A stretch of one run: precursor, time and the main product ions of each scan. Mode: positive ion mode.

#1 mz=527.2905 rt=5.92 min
491.2901 / 25; 527.2935 / 100

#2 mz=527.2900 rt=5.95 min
491.2887 / 11; 527.2919 / 100

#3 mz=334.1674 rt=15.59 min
293.1407 / 5; 311.1518 / 28; 329.1628 / 100; 334.1686 / 11

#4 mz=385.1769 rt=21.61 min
80.9477 / 1; 385.1777 / 100

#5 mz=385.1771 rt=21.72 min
384.3289 / 86; 385.1781 / 100; 385.3314 / 31

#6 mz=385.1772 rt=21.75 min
384.3284 / 79; 385.1776 / 100; 385.2121 / 3; 385.3312 / 29

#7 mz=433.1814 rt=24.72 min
98.9839 / 7; 248.9588 / 2; 295.1392 / 3; 312.1653 / 8; 312.9208 / 3; 330.1767 / 2; 330.9306 / 3; 335.9382 / 2; 336.1654 / 3; 351.1274 / 5; 356.9105 / 4; 387.1471 / 6; 405.1609 / 100; 423.1714 / 65; 428.1789 / 28

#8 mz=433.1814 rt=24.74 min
53.0248 / 2; 54.9860 / 3; 70.9936 / 2; 98.9839 / 13; 146.8267 / 2; 207.1923 / 2; 229.7822 / 3; 233.0062 / 3; 258.0027 / 3; 264.9508 / 2; 295.1407 / 5; 312.1650 / 12; 312.9219 / 8; 330.1772 / 3; 330.9335 / 9; 335.9377 / 2; 351.1318 / 5; 353.1886 / 3; 356.9091 / 9; 357.1209 / 3; 374.9224 / 4; 387.1471 / 10; 388.6664 / 4; 391.0923 / 3; 393.1151 / 3; 394.7689 / 3; 405.1614 / 100; 409.0770 / 3; 423.1718 / 76; 428.1789 / 30

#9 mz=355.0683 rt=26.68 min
73.0468 / 6; 91.0570 / 100; 109.0676 / 4; 114.0729 / 13; 145.8242 / 3; 153.1170 / 3; 260.7730 / 3; 268.9773 / 30; 285.0092 / 62; 286.9879 / 27; 287.1252 / 3; 303.0193 / 46; 305.0001 / 5; 339.0373 / 5; 355.0693 / 64

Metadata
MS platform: LTQ Orbitrap Elite
Run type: blank
Title: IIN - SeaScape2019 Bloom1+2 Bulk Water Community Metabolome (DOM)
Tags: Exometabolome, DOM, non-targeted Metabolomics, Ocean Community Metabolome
